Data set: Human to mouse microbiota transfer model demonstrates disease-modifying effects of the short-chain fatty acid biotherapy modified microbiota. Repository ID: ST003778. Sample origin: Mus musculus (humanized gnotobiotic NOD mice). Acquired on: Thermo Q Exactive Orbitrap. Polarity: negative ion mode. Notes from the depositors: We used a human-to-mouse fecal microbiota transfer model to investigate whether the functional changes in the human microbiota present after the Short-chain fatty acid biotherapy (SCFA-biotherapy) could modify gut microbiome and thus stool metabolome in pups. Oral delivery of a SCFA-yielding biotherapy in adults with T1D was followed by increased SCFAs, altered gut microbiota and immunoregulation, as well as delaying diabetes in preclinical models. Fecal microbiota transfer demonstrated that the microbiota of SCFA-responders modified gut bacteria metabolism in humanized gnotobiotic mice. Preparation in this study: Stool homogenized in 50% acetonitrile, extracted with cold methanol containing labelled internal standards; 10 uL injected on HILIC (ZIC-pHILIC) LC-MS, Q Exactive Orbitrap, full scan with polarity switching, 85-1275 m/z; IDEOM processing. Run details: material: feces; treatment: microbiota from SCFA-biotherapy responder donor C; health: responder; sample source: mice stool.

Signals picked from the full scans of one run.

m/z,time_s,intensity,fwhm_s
368.1565,872,2.7e5,23
222.0406,872,2.6e5,44
90.9712,873,1.1e6,100
238.0388,873,1.0e6,24
278.0879,873,9.3e5,36
123.0612,873,5.1e5,16
288.0717,873,4.2e5,30
176.0445,873,3.9e5,44
146.0298,873,3.2e5,6
278.0335,873,3.1e5,94
258.1092,874,3.1e5,26
163.0731,874,2.7e5,19
227.0229,874,5.7e5,25
226.0831,874,3.8e5,17
316.0669,874,3.1e5,39
384.1498,874,3.0e5,13
425.1669,874,2.9e5,26
201.0878,874,2.9e5,26
193.0350,875,2.1e6,29
89.0242,875,1.7e6,17
217.0286,875,8.9e5,16
210.0402,875,5.9e5,41
303.0176,875,3.2e5,33
309.1082,875,2.8e5,20
164.0715,876,8.4e5,27
242.0520,876,5.6e5,21
446.1768,876,4.5e5,21
291.1557,876,4.1e5,21
270.0613,877,2.0e6,24
248.0771,877,1.2e6,69
362.1086,877,1.0e6,50
267.1096,877,2.9e5,20
205.0714,878,6.0e5,37
501.1451,878,4.6e5,35
228.0987,878,3.5e5,18
393.0985,878,2.8e5,27
239.0771,878,2.6e5,51
314.1353,879,2.6e6,16
162.0487,879,2.9e5,32
200.0562,880,1.4e6,52
223.1086,880,1.3e6,15
88.0402,881,1.1e6,6
187.1085,883,1.9e6,15
202.0831,883,1.4e6,19
146.0651,883,6.9e5,5
279.0174,883,4.0e5,24
173.0566,883,3.4e5,17
222.9915,884,1.2e6,19
394.1728,884,4.8e5,17
291.1197,884,3.7e5,25
225.0402,884,3.3e5,30
344.0971,884,3.0e5,24
191.0194,885,1.3e6,18
299.0406,885,9.3e5,18
501.0947,885,2.5e5,21
315.1305,885,2.0e6,19
257.0777,885,2.9e5,26
614.1915,885,2.8e5,18
259.0820,886,1.4e6,20
244.0821,886,8.9e5,20
325.0348,886,3.2e5,16
146.0687,887,6.5e5,5
420.1336,887,3.8e5,27
273.0611,888,1.7e6,46
204.0509,888,1.6e6,32
335.1455,888,6.4e5,20
153.0554,888,4.5e5,17
92.0473,888,3.6e5,13
88.0402,889,2.5e6,15
272.1249,889,9.7e5,28
276.0720,889,9.1e5,42
270.1093,889,7.9e5,18
329.1102,889,6.0e5,16
308.0441,889,4.0e5,16
249.0504,889,3.7e5,7
251.0558,889,3.3e5,19
293.0329,889,3.2e5,35
287.0342,889,3.1e5,20
271.0570,890,2.5e6,16
130.0508,890,1.5e6,48
243.0176,890,6.4e5,20
241.0019,890,5.1e5,17
361.1243,890,2.8e5,22
283.1047,890,2.6e5,11
326.1087,891,9.3e5,35
199.0610,891,7.3e5,74
348.0917,891,5.6e5,36
245.0776,891,5.1e5,15
209.0451,891,4.3e5,28
317.0864,891,3.2e5,25
337.0617,891,3.2e5,13
293.0992,891,2.9e5,16
225.0708,891,2.5e5,13
246.0614,892,2.7e6,19
152.0594,892,2.3e6,16
315.0814,892,1.9e6,13
415.1832,892,1.3e6,42
182.0457,892,1.1e6,19
280.0926,892,7.0e5,21
312.1197,892,5.2e5,18
349.1608,892,3.5e5,30
110.0245,892,3.3e5,16
102.0558,893,2.5e6,16
234.0615,893,2.1e6,25
186.0259,893,6.6e5,19
290.0454,893,6.2e5,23
297.1452,893,5.8e5,15
184.0613,893,5.4e5,18
257.1250,893,5.0e5,15
181.0139,893,3.8e5,21
416.1190,893,3.8e5,37
310.0568,893,3.4e5,21
330.0981,893,3.3e5,28
224.0673,894,2.3e6,16
244.0456,894,2.2e6,22
150.0228,894,1.4e6,22
202.0031,894,1.2e6,20
184.0014,894,7.4e5,15
300.0851,894,5.5e5,13
169.0308,894,5.0e5,19
435.1126,894,4.2e5,16
488.1611,894,3.0e5,14
281.1136,894,2.9e5,16
303.0714,895,1.5e6,22
262.0565,895,1.1e6,29
228.0511,895,7.0e5,52
319.0657,895,3.0e5,22
204.0876,895,2.8e5,26
278.1241,895,2.8e5,33
453.1019,895,2.6e5,8
147.0430,895,6.2e5,18
248.0227,895,3.1e5,32
247.0650,895,3.1e5,19
146.0214,895,2.9e5,15
265.0827,895,2.5e5,19
290.0874,896,1.3e6,27
301.0531,896,8.9e5,22
280.0485,896,3.6e5,28
254.0333,896,2.8e5,22
220.0823,896,2.7e5,74
298.1042,896,2.6e5,35
355.1503,897,1.0e6,14
236.0231,897,4.0e5,18
307.0521,898,4.9e5,16
240.0254,898,3.5e5,15
94.0296,898,3.3e5,22
296.1611,898,2.8e5,20
329.1346,898,2.7e5,10
131.0347,899,2.1e6,37
430.2296,899,5.0e5,21
389.1670,899,3.3e5,29
174.0248,899,2.9e5,16
464.2143,900,4.8e5,16
188.1036,901,5.6e5,15
173.0928,901,3.8e5,14
384.0956,901,3.6e5,16
266.0886,901,3.2e5,16
279.0717,901,2.8e5,36
124.0400,902,2.4e6,23
359.0616,902,1.7e6,21
196.0613,902,7.8e5,24
301.0790,902,6.7e5,57
306.1190,902,4.4e5,26
127.0511,902,4.0e5,15
285.0282,902,2.8e5,19
359.1576,902,2.7e5,11
167.0436,903,5.1e5,14
293.1231,903,5.0e5,12
209.0121,903,2.6e5,16
101.0242,904,1.3e6,51
142.0508,904,8.3e5,30
153.0172,904,3.0e5,13
272.1444,905,1.2e6,16
119.0347,905,1.2e6,26
143.0348,905,1.0e6,50
152.0724,905,1.0e6,16
229.0349,905,6.6e5,27
149.0452,905,4.3e5,23
217.0356,906,2.9e6,21
359.1193,906,4.1e5,10
314.0868,906,3.6e5,17
482.1990,906,3.2e5,16
260.1247,906,8.3e5,14
297.0827,906,7.0e5,27
240.0182,906,3.6e5,18
113.0242,907,1.9e6,51
89.0242,907,1.7e6,19
373.1597,907,6.6e5,17
236.0772,907,4.9e5,26
269.0884,907,2.6e5,28
141.0165,908,4.9e5,18
378.1033,908,4.1e5,16
211.0554,908,3.5e5,16
90.9712,909,1.3e6,25
245.0664,909,1.1e6,23
310.0688,909,5.4e5,18
371.1560,909,2.5e5,31
316.1150,910,8.6e5,40
340.1116,910,8.6e5,14
274.0555,910,4.7e5,25
